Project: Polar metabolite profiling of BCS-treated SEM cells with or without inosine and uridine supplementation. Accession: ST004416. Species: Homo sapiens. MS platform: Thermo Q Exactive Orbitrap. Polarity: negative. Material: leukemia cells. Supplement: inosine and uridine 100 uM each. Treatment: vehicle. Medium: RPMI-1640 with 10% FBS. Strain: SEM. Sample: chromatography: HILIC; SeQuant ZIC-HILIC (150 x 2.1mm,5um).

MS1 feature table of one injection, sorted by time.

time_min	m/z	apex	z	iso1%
12.82	490.874	4.8e4	-	-
12.82	220.147	2.9e4	-	-
12.82	437.057	2.7e4	-	-
12.84	565.935	4.9e4	-	-
12.84	567.065	4.3e4	-	-
12.84	277.020	3.6e4	-	-
12.84	120.974	3.1e4	-	-
12.86	80.965	8.9e5	-	-
12.86	113.979	6.9e4	-	-
12.86	188.970	5.8e4	-	-
12.86	329.855	4.0e4	-	-
12.86	188.021	3.3e4	-	-
12.86	217.977	3.0e4	-	-
12.88	307.031	2.9e5	1	13
12.88	293.051	6.1e4	-	-
12.88	659.092	3.9e4	-	-
12.88	135.972	3.5e4	-	-
12.88	157.052	2.9e4	-	-
12.90	389.017	6.5e4	-	-
12.90	427.958	4.0e4	-	-
12.90	130.016	3.0e4	-	-
12.90	415.052	2.9e4	-	-
12.92	370.955	2.1e5	-	-
12.92	591.084	8.0e4	-	-
12.92	125.997	4.6e4	-	-
12.92	119.036	4.4e4	-	-
12.92	237.004	4.2e4	-	-
12.92	197.997	4.0e4	-	-
12.92	279.036	3.4e4	-	-
12.92	160.026	2.8e4	-	-
12.94	365.036	1.9e5	1	17
12.94	373.022	1.1e5	-	-
12.94	142.016	7.4e4	-	-
12.94	369.959	5.4e4	-	-
12.94	448.932	4.2e4	-	-
12.94	361.023	4.0e4	-	-
12.94	541.085	2.8e4	-	-
12.96	292.978	2.0e5	-	-
12.96	584.977	5.8e4	-	-
12.96	291.982	5.6e4	-	-
12.96	245.039	3.3e4	-	-
12.96	406.031	2.8e4	-	-
12.98	99.009	6.5e5	1	5
12.98	71.014	1.9e5	-	-
12.98	368.055	8.6e4	-	-
12.98	180.977	4.9e4	-	-
12.98	125.037	3.9e4	-	-
12.98	153.008	3.1e4	-	-
13.00	72.993	1.5e5	-	-
13.00	394.938	6.9e4	-	-
13.00	313.878	4.0e4	-	-
13.00	398.957	3.2e4	-	-
13.02	186.990	3.9e4	-	-
13.02	116.008	3.7e4	-	-
13.04	171.989	4.7e4	-	-
13.04	120.974	3.7e4	-	-
13.04	140.967	3.7e4	-	-
13.04	337.020	3.3e4	-	-
13.04	221.083	3.0e4	-	-
13.04	94.977	2.4e4	-	-
13.06	319.031	3.8e5	-	-
13.06	140.984	8.7e4	-	-
13.06	178.016	5.1e4	-	-
13.06	225.008	3.9e4	-	-
13.06	92.027	3.5e4	-	-
13.06	90.971	3.1e4	-	-
13.06	219.042	2.9e4	-	-
13.06	363.021	2.6e4	-	-
13.08	210.992	5.9e4	-	-
13.08	311.880	4.0e4	-	-
13.08	173.959	3.9e4	-	-
13.08	173.083	3.6e4	-	-
13.08	790.941	3.3e4	-	-
13.08	210.035	3.3e4	-	-
13.08	359.024	2.8e4	-	-
13.10	521.059	2.0e5	1	21
13.10	284.041	8.3e4	-	-
13.10	386.008	5.2e4	-	-
13.10	343.031	4.8e4	-	-
13.10	505.064	4.7e4	-	-
13.10	277.020	3.6e4	-	-
13.10	380.048	3.4e4	-	-
13.10	171.031	3.4e4	-	-
13.10	391.052	3.0e4	-	-
13.12	418.030	2.4e5	-	-
13.12	364.026	1.6e5	-	-
13.12	277.943	1.3e5	-	-
13.12	663.116	8.3e4	-	-
13.12	392.036	4.1e4	-	-
13.12	367.040	3.8e4	-	-
13.12	200.009	3.3e4	-	-
13.14	345.058	8.1e5	1	15
13.14	240.052	6.2e5	1	11
13.14	342.044	5.5e5	-	-
13.14	159.529	2.4e5	2	16
13.14	373.041	1.8e5	1	17
13.14	440.011	1.4e5	1	33
13.14	209.010	1.1e5	-	-
13.14	502.013	8.8e4	-	-
13.14	461.993	7.6e4	-	-
13.14	172.063	6.9e4	-	-
13.14	520.062	5.5e4	-	-
13.14	467.067	4.6e4	-	-
13.14	196.062	4.6e4	-	-
13.14	358.018	4.4e4	-	-
13.14	537.054	4.3e4	-	-
13.14	146.026	3.8e4	-	-
13.14	288.975	3.7e4	-	-
13.14	235.046	3.4e4	-	-
13.14	211.019	3.4e4	-	-
13.14	185.083	3.2e4	-	-
13.16	216.052	2.7e5	1	11
13.16	479.068	1.3e5	1	23
13.16	146.047	1.0e5	-	-
13.16	425.038	5.9e4	-	-
13.16	335.062	5.5e4	-	-
13.16	635.093	5.3e4	-	-
13.16	187.062	4.6e4	-	-
13.16	239.020	4.5e4	-	-
13.16	243.051	3.9e4	-	-
13.16	128.529	3.6e4	-	-
13.16	231.052	2.5e4	-	-
13.18	419.047	3.7e5	1	22
13.18	435.078	2.5e5	-	-
13.18	257.030	2.2e5	1	13
13.18	424.036	1.1e5	-	-
13.18	179.000	6.3e4	-	-
13.18	344.050	5.7e4	-	-
13.18	293.997	3.7e4	-	-
13.18	359.043	3.6e4	-	-
13.18	197.978	3.4e4	-	-
13.18	143.036	3.1e4	-	-
13.18	371.975	3.1e4	-	-
13.20	347.062	4.3e4	-	-
13.20	174.965	3.9e4	-	-
13.20	173.047	3.6e4	-	-
13.20	487.073	3.5e4	-	-
13.20	150.003	3.2e4	-	-
13.20	98.743	2.3e4	-	-
13.22	321.047	1.6e5	-	-
13.22	343.048	5.7e4	-	-
13.22	189.956	5.2e4	-	-
13.22	332.034	4.9e4	-	-
13.22	591.084	4.1e4	-	-
13.22	185.119	3.1e4	-	-
13.22	245.039	2.7e4	-	-
13.24	271.009	8.1e4	-	-
13.24	331.844	7.2e4	-	-
13.24	282.993	4.4e4	-	-
13.24	389.985	4.1e4	-	-
13.24	315.036	3.7e4	-	-
13.24	424.054	3.5e4	-	-
13.24	395.046	2.9e4	-	-
13.26	187.959	1.3e5	-	-
13.26	533.078	5.9e4	-	-
13.26	715.944	4.2e4	-	-
13.26	333.841	2.8e4	-	-
13.28	231.948	1.0e6	1	8
13.28	329.846	7.1e4	-	-
13.28	215.020	4.8e4	-	-
13.28	318.047	3.7e4	-	-
13.28	334.998	3.3e4	-	-
13.28	151.995	3.1e4	-	-
13.28	194.941	2.5e4	-	-
13.30	275.041	7.0e5	1	13
13.30	433.062	8.6e4	-	-
13.30	130.089	3.3e4	-	-
13.30	94.984	2.9e4	-	-
13.30	355.052	2.7e4	-	-
13.30	185.156	2.6e4	-	-
13.32	197.010	1.2e5	-	-
13.32	398.957	3.5e4	-	-
13.32	121.001	3.1e4	-	-
13.32	258.008	3.0e4	-	-
13.32	124.018	2.6e4	-	-
13.32	182.060	2.4e4	-	-
13.34	87.009	4.9e5	-	-
13.34	329.015	2.5e4	-	-
13.36	227.021	2.0e5	-	-
13.36	431.047	6.5e4	-	-
13.36	436.082	4.7e4	-	-
13.36	236.912	2.5e4	-	-
13.36	240.871	2.5e4	-	-
13.38	291.072	4.3e4	-	-
13.38	437.057	3.7e4	-	-
13.38	187.062	3.4e4	-	-
13.40	516.966	4.8e4	-	-
13.40	228.161	2.3e4	-	-
13.42	80.965	8.8e5	-	-
13.42	331.031	3.5e5	-	-
13.42	312.008	1.1e5	-	-
13.42	273.061	8.3e4	-	-
13.42	145.100	6.1e4	-	-
13.42	398.017	3.7e4	-	-
13.42	239.141	3.3e4	-	-
13.42	314.006	2.9e4	-	-
13.42	171.001	2.6e4	-	-
13.42	263.041	2.6e4	-	-
13.44	390.981	1.6e5	-	-
13.44	359.026	1.1e5	-	-
